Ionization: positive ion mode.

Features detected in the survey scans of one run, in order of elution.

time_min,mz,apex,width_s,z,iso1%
17.39,633.593,8.0e1,13,-,-
17.39,686.646,6.8e1,8,-,-
17.39,520.471,5.5e1,4,-,-
17.39,671.610,5.3e1,15,-,-
17.39,487.352,4.6e1,4,-,-
17.39,698.213,2.9e1,4,-,-
17.39,495.460,2.6e1,4,-,-
17.39,513.510,2.4e1,5,-,-
17.39,326.875,2.3e1,8,-,-
17.39,790.774,1.6e1,5,-,-
17.39,677.656,6.8e1,14,-,-
17.39,510.490,6.4e1,5,-,-
17.39,698.642,5.0e1,12,-,-
17.39,573.498,5.0e1,9,-,-
17.39,679.682,3.5e1,5,-,-
17.39,537.905,3.1e1,3,-,-
17.39,611.488,2.6e1,7,-,-
17.39,530.833,2.3e1,5,-,-
17.39,107.967,1.7e1,10,-,-
17.40,690.679,7.7e1,4,-,-
17.40,560.499,7.3e1,13,-,-
17.40,549.509,5.9e1,6,-,-
17.40,569.571,4.8e1,7,-,-
17.40,506.458,4.7e1,17,-,-
17.40,537.502,4.2e1,4,-,-
17.40,129.985,3.2e1,11,-,-
17.40,700.217,2.4e1,4,-,-
17.40,414.262,1.9e1,5,-,-
17.41,597.598,6.1e1,4,-,-
17.41,702.852,5.8e1,5,-,-
17.41,655.580,4.8e1,10,-,-
17.41,750.504,3.5e1,4,-,-
17.41,722.727,3.1e1,6,-,-
17.41,530.841,3.0e1,4,-,-
17.41,821.559,2.6e1,3,-,-
17.41,454.425,1.6e1,5,-,-
17.41,450.400,1.4e1,6,-,-
17.42,637.632,7.7e1,12,-,-
17.42,658.600,7.4e1,3,-,-
17.42,663.639,6.8e1,13,-,-
17.42,770.827,6.1e1,6,-,-
17.42,670.610,6.1e1,13,-,-
17.42,680.684,5.9e1,11,-,-
17.42,686.432,5.7e1,4,-,-
17.42,547.482,4.8e1,4,-,-
17.42,494.466,3.9e1,3,-,-
17.42,685.609,3.8e1,4,-,-
17.43,649.620,8.4e1,8,-,-
17.43,579.554,7.7e1,5,-,-
17.43,551.523,5.6e1,9,-,-
17.43,703.669,3.8e1,5,-,-
17.43,559.488,3.6e1,5,-,-
17.43,472.480,1.9e1,5,-,-
17.43,503.428,1.9e1,3,-,-
17.44,688.655,8.2e1,6,-,-
17.44,566.877,7.2e1,18,-,-
17.44,661.632,6.0e1,6,-,-
17.44,539.516,5.7e1,10,-,-
17.44,525.515,4.1e1,5,-,-
17.44,720.710,4.0e1,7,-,-
17.44,668.597,3.9e1,3,-,-
17.44,469.912,3.8e1,13,-,-
17.44,547.492,3.8e1,3,-,-
17.44,519.454,3.5e1,4,-,-
17.44,544.465,3.4e1,7,-,-
17.44,447.898,3.4e1,5,-,-
17.44,313.231,2.3e1,6,-,-
17.44,486.501,1.9e1,7,-,-
17.45,684.628,6.7e1,23,-,-
17.45,702.683,6.3e1,5,-,-
17.45,572.499,5.3e1,19,-,-
17.45,732.713,4.9e1,6,-,-
17.45,556.558,4.8e1,13,-,-
17.45,571.489,2.7e1,3,-,-
17.45,633.600,7.4e1,4,-,-
17.45,663.657,5.3e1,5,-,-
17.45,422.331,4.1e1,5,-,-
17.45,523.494,4.1e1,5,-,-
17.46,588.536,8.4e1,10,-,-
17.46,362.921,8.1e1,27,-,-
17.46,678.676,7.6e1,6,-,-
17.46,666.667,7.5e1,5,-,-
17.46,586.518,6.1e1,18,-,-
17.46,611.600,5.8e1,8,-,-
17.46,720.727,4.6e1,4,-,-
17.46,484.475,3.3e1,8,-,-
17.46,533.469,3.2e1,3,-,-
17.47,645.594,7.0e1,11,-,-
17.47,673.616,4.7e1,4,-,-
17.47,701.656,4.1e1,5,-,-
17.47,495.467,2.4e1,6,-,-
17.48,574.514,8.2e1,10,-,-
17.48,496.480,5.8e1,18,-,-
17.48,639.633,4.9e1,4,-,-
17.48,443.329,2.9e1,7,-,-
17.48,355.270,2.3e1,7,-,-
17.49,631.586,7.6e1,10,-,-
17.49,525.502,5.2e1,4,-,-
17.49,698.644,4.8e1,4,-,-
17.49,544.481,3.6e1,6,-,-
17.49,743.495,3.1e1,8,-,-
17.49,870.759,2.6e1,6,-,-
17.49,515.885,2.0e1,5,-,-
17.49,454.436,1.9e1,5,-,-
17.50,595.586,8.1e1,5,-,-
17.50,607.573,7.8e1,4,-,-
17.50,526.520,7.3e1,10,-,-
17.50,656.597,7.2e1,18,-,-
17.50,657.591,6.0e1,11,-,-
17.50,675.631,6.0e1,10,-,-
17.50,532.466,5.0e1,4,-,-
17.50,545.469,4.1e1,6,-,-
17.50,723.689,3.3e1,6,-,-
17.50,764.515,3.2e1,3,-,-
17.50,513.501,2.7e1,7,-,-
17.50,567.559,7.4e1,7,-,-
17.50,647.611,7.2e1,28,-,-
17.50,514.513,3.2e1,5,-,-
17.50,673.870,3.2e1,3,-,-
17.51,614.551,7.8e1,21,-,-
17.51,692.673,7.6e1,8,-,-
17.51,670.605,6.1e1,7,-,-
17.51,599.512,5.3e1,5,-,-
17.51,716.681,5.1e1,11,-,-
17.51,712.649,4.7e1,9,-,-
17.51,401.926,3.5e1,7,-,-
17.51,143.068,2.4e1,11,-,-
17.52,567.547,7.9e1,7,-,-
17.52,686.643,7.0e1,22,-,-
17.52,510.490,7.0e1,17,-,-
17.52,642.587,6.7e1,5,-,-
17.52,708.483,3.2e1,7,-,-
17.52,841.785,3.0e1,4,-,-
17.52,938.766,2.4e1,7,-,-
17.52,766.722,2.2e1,8,-,-
17.52,495.447,2.1e1,3,-,-
17.52,464.413,2.1e1,6,-,-
17.52,768.697,1.9e1,5,-,-
17.53,672.633,8.1e1,8,-,-
17.53,603.548,7.7e1,38,-,-
17.53,574.525,7.3e1,7,-,-
17.53,534.490,7.3e1,18,1,56
17.53,628.561,6.7e1,6,-,-
17.53,508.483,6.1e1,7,-,-
17.53,704.677,5.7e1,6,-,-
17.53,597.605,5.0e1,3,-,-
17.53,708.719,4.6e1,5,-,-
17.53,542.560,3.7e1,11,-,-
17.53,483.455,2.6e1,5,-,-
17.54,613.534,5.5e1,10,-,-
17.54,520.470,5.1e1,6,-,-
17.54,726.671,3.1e1,4,-,-
17.54,509.470,2.8e1,7,-,-
17.54,748.627,2.2e1,5,-,-
17.55,548.500,7.9e1,6,-,-
17.55,510.484,5.1e1,4,-,-
17.55,705.679,4.6e1,6,-,-
17.55,482.468,2.8e1,3,-,-
17.56,577.533,7.1e1,9,-,-
17.56,706.684,6.2e1,5,-,-
17.56,539.530,5.6e1,4,-,-
17.56,651.639,5.3e1,5,-,-
17.56,537.506,5.1e1,11,-,-
17.56,494.454,4.5e1,5,-,-
17.56,519.449,2.6e1,8,-,-
17.56,478.421,2.4e1,5,-,-
17.56,481.443,1.7e1,4,-,-
17.56,617.560,6.7e1,14,-,-
17.56,665.661,5.1e1,6,-,-
17.56,677.657,4.7e1,3,-,-
17.56,401.932,3.5e1,6,-,-
17.56,506.466,3.1e1,4,-,-
17.56,511.493,2.9e1,4,-,-
17.56,530.820,2.4e1,6,-,-
17.57,689.645,4.5e1,5,-,-
17.57,533.467,3.8e1,8,-,-
17.57,699.616,3.3e1,5,-,-
17.57,787.833,2.1e1,3,-,-
17.57,500.510,2.0e1,6,-,-
17.57,326.876,2.0e1,5,-,-
17.57,102.089,1.5e1,6,-,-
17.58,421.320,6.1e1,11,-,-
17.58,687.631,4.1e1,6,-,-
17.58,537.898,3.1e1,6,-,-
17.59,115.082,6.0e1,5,-,-
17.59,413.268,4.9e1,4,-,-
17.59,528.538,3.7e1,5,-,-
17.59,518.462,3.0e1,5,-,-
17.59,105.953,2.2e1,3,-,-
17.59,107.966,1.9e1,13,-,-
17.59,786.775,1.4e1,5,-,-
17.60,100.110,7.1e1,3,-,-
17.60,627.549,5.0e1,12,-,-
17.60,447.893,3.9e1,8,-,-
17.60,671.588,3.5e1,3,-,-
17.60,515.884,2.1e1,5,-,-
17.60,462.842,1.7e1,4,-,-
17.61,102.124,5.2e1,4,-,-
17.61,802.767,5.3e1,6,-,-
17.61,527.523,3.3e1,11,-,-
17.61,756.705,3.1e1,5,-,-
17.62,583.580,3.9e1,2,-,-
17.62,938.755,3.6e1,5,-,-
17.62,1246.732,3.2e1,3,-,-
17.62,742.478,2.8e1,5,-,-
17.62,484.473,2.7e1,2,-,-
17.62,326.870,2.5e1,8,-,-
17.62,480.441,2.4e1,14,-,-
17.62,939.744,2.3e1,3,-,-
17.62,490.419,2.2e1,5,-,-
17.62,909.760,2.0e1,6,-,-
17.63,562.517,7.7e1,4,-,-
17.63,577.533,6.0e1,4,-,-
17.63,673.875,4.4e1,7,-,-
17.63,572.517,4.2e1,6,-,-
17.63,691.686,3.7e1,6,-,-
17.63,730.705,3.6e1,4,-,-
17.63,537.909,3.5e1,10,-,-
17.63,748.714,3.0e1,5,-,-
17.64,1110.768,5.6e1,7,-,-
17.64,585.490,4.5e1,8,-,-
17.64,787.808,3.1e1,5,-,-
17.64,1142.695,3.1e1,8,-,-
17.64,666.823,2.3e1,4,-,-
17.65,974.785,8.4e1,4,-,-
17.65,1042.783,7.6e1,7,-,-
17.65,656.594,5.5e1,8,-,-
17.65,514.511,3.2e1,3,-,-
17.65,709.496,2.2e1,4,-,-
17.66,721.573,5.6e1,12,-,-
17.66,157.083,4.6e1,6,-,-
17.66,877.827,3.7e1,11,-,-
17.66,1382.724,2.6e1,5,-,-
17.66,1149.795,1.9e1,5,-,-
17.66,702.666,5.7e1,7,-,-
17.66,542.539,4.0e1,7,-,-
17.66,558.487,4.0e1,8,-,-
17.66,544.467,3.0e1,5,-,-
17.66,923.785,2.8e1,9,-,-
17.66,143.066,2.1e1,13,-,-
17.66,1518.686,2.0e1,4,-,-
17.67,1178.757,4.2e1,10,-,-
17.67,612.624,4.1e1,6,-,-
17.67,105.954,2.8e1,3,-,-
17.68,579.537,6.4e1,4,-,-
17.68,642.580,6.3e1,11,-,-
17.68,741.860,5.0e1,8,-,-
17.68,605.888,3.8e1,16,-,-
17.68,531.443,3.6e1,6,-,-
17.68,651.843,2.5e1,8,-,-
17.69,522.491,6.7e1,10,-,-
17.69,619.589,6.5e1,4,-,-
17.69,600.538,5.8e1,8,-,-
17.69,157.080,5.3e1,8,-,-
17.69,714.680,3.8e1,5,-,-
17.69,129.986,3.4e1,15,-,-
17.69,447.903,2.6e1,7,-,-
17.69,519.456,2.4e1,3,-,-
17.70,645.587,7.4e1,6,-,-
17.70,649.628,6.8e1,4,-,-
17.70,577.541,6.1e1,5,-,-
17.70,611.612,5.5e1,5,-,-
17.70,938.763,4.3e1,5,-,-
17.70,744.716,3.4e1,5,-,-
17.70,1013.817,3.0e1,3,-,-
17.70,703.835,2.3e1,4,-,-
17.71,609.598,8.4e1,5,-,-
17.71,574.519,8.3e1,10,-,-
17.71,692.685,6.9e1,4,-,-
17.71,677.668,5.4e1,3,-,-
17.71,802.779,5.4e1,6,-,-
17.71,549.504,4.5e1,3,-,-
17.71,406.325,4.1e1,16,-,-
17.71,570.471,2.8e1,5,-,-
17.71,446.882,1.9e1,5,-,-
17.72,602.556,7.2e1,3,-,-
17.72,534.494,6.0e1,8,-,-
17.72,670.606,6.0e1,9,-,-
17.72,694.499,4.7e1,3,-,-
17.72,657.585,4.6e1,5,-,-
17.72,521.464,3.1e1,5,-,-
17.72,589.532,7.1e1,21,-,-
17.72,641.556,5.4e1,5,-,-
17.72,734.757,5.0e1,6,-,-
17.72,518.457,3.9e1,7,-,-
17.72,703.663,3.1e1,4,-,-
17.72,530.829,2.1e1,6,-,-
17.73,688.654,8.4e1,19,-,-
17.73,663.636,6.9e1,9,-,-
17.73,565.536,6.5e1,11,-,-
17.73,714.669,5.3e1,6,-,-
17.73,559.484,4.7e1,12,-,-
17.73,532.463,4.2e1,6,-,-
17.73,521.477,4.1e1,6,-,-
17.73,530.449,4.1e1,8,-,-
17.73,742.712,3.7e1,4,-,-
17.73,401.932,2.7e1,3,-,-
17.74,635.618,8.4e1,11,-,-
17.74,661.615,7.3e1,7,-,-
17.74,553.543,5.8e1,12,-,-
17.74,657.592,5.3e1,6,-,-
17.74,508.473,5.0e1,11,-,-
17.74,698.645,4.6e1,9,-,-
17.74,625.625,4.4e1,4,-,-
17.74,535.486,4.4e1,7,-,-
17.74,735.742,3.0e1,3,-,-
17.74,338.338,2.6e1,5,-,-
17.75,631.572,8.1e1,7,-,-
17.75,605.563,8.0e1,20,-,-
17.75,690.667,7.6e1,6,-,-
17.75,591.551,7.2e1,8,-,-
17.75,659.609,7.0e1,10,-,-
17.75,577.533,6.2e1,4,-,-
17.75,539.516,6.0e1,5,-,-
17.75,718.697,5.1e1,6,-,-
17.75,469.918,4.2e1,4,-,-
17.75,708.716,3.8e1,6,-,-
17.75,531.461,2.7e1,4,-,-
17.75,796.767,2.3e1,5,-,-
17.75,722.735,2.2e1,3,-,-
17.76,672.625,8.4e1,16,-,-
17.76,595.585,8.0e1,11,-,-
17.76,579.541,7.3e1,6,-,-
17.76,649.634,6.6e1,5,-,-
17.76,567.551,6.5e1,6,-,-
17.76,655.586,5.0e1,5,-,-
17.76,726.666,4.7e1,4,-,-
17.76,712.658,4.1e1,8,-,-
17.76,532.479,4.1e1,12,-,-
17.76,509.476,3.3e1,5,-,-
17.76,482.459,3.2e1,7,-,-
17.76,497.461,1.9e1,3,-,-
17.77,619.584,8.1e1,4,-,-
17.77,551.519,5.3e1,3,-,-
17.77,506.458,3.7e1,4,-,-
17.77,545.471,3.4e1,9,-,-
17.77,486.494,2.0e1,3,-,-
17.77,623.611,8.2e1,13,-,-
17.77,666.672,7.4e1,5,-,-
17.77,656.601,6.2e1,8,-,-
17.77,587.514,5.6e1,16,-,-
17.77,663.649,5.5e1,3,-,-
17.77,700.656,5.1e1,3,-,-
17.77,406.330,3.5e1,4,-,-
17.78,538.517,8.4e1,4,-,-
17.78,679.672,5.3e1,5,-,-
17.78,667.630,5.3e1,4,-,-
17.78,496.477,4.9e1,3,-,-
17.80,710.648,3.5e1,6,-,-
17.81,482.805,4.3e1,5,-,-
17.82,103.505,4.6e1,2,-,-
17.82,290.888,3.0e1,3,-,-
17.83,102.506,7.8e1,2,-,-
17.83,201.972,6.9e1,7,-,-
17.83,137.964,6.8e1,5,-,-
17.83,272.880,6.2e1,3,-,-
17.83,163.988,2.9e1,4,-,-
17.83,505.737,1.4e1,6,-,-
17.83,287.879,5.1e1,3,-,-
17.83,183.967,4.8e1,5,-,-
17.83,479.712,4.2e1,4,-,-
17.83,124.956,3.5e1,4,-,-
17.83,387.797,3.0e1,4,-,-
17.83,360.801,2.4e1,5,-,-
17.84,274.860,8.4e1,4,-,-
17.84,165.980,7.3e1,5,-,-
17.84,137.970,6.1e1,5,-,-
17.84,108.960,3.1e1,4,-,-
17.84,117.931,2.6e1,3,-,-
17.85,142.960,7.5e1,7,-,-
17.85,169.975,7.0e1,12,-,-
17.85,114.968,4.4e1,5,-,-
17.85,130.006,2.0e1,6,-,-
17.86,274.853,6.4e1,4,-,-
17.87,213.885,8.3e1,6,-,-
17.87,254.907,5.9e1,2,-,-
17.87,253.899,3.8e1,4,-,-
17.87,139.467,1.5e1,3,-,-
17.88,133.923,5.4e1,3,-,-
17.88,160.954,3.0e1,6,-,-
17.91,112.955,7.6e1,15,-,-
17.91,159.960,7.3e1,6,-,-
17.91,156.962,5.0e1,3,-,-
17.91,110.517,3.7e1,11,-,-
17.91,180.985,2.0e1,6,-,-
17.92,126.962,4.4e1,4,-,-
17.92,143.958,3.2e1,5,-,-
17.92,129.953,3.0e1,3,-,-
17.92,124.952,2.0e1,3,-,-
17.93,139.960,5.7e1,2,-,-
17.93,140.952,3.4e1,4,-,-
17.93,117.935,3.3e1,7,-,-
17.93,125.963,1.9e1,7,-,-
17.93,423.782,1.4e1,4,-,-
17.94,147.964,6.9e1,6,-,-
17.94,387.826,1.7e1,5,-,-
17.94,122.961,1.6e1,6,-,-
17.95,171.990,6.0e1,12,-,-
17.95,338.842,5.4e1,6,-,-
17.95,199.980,2.6e1,4,-,-
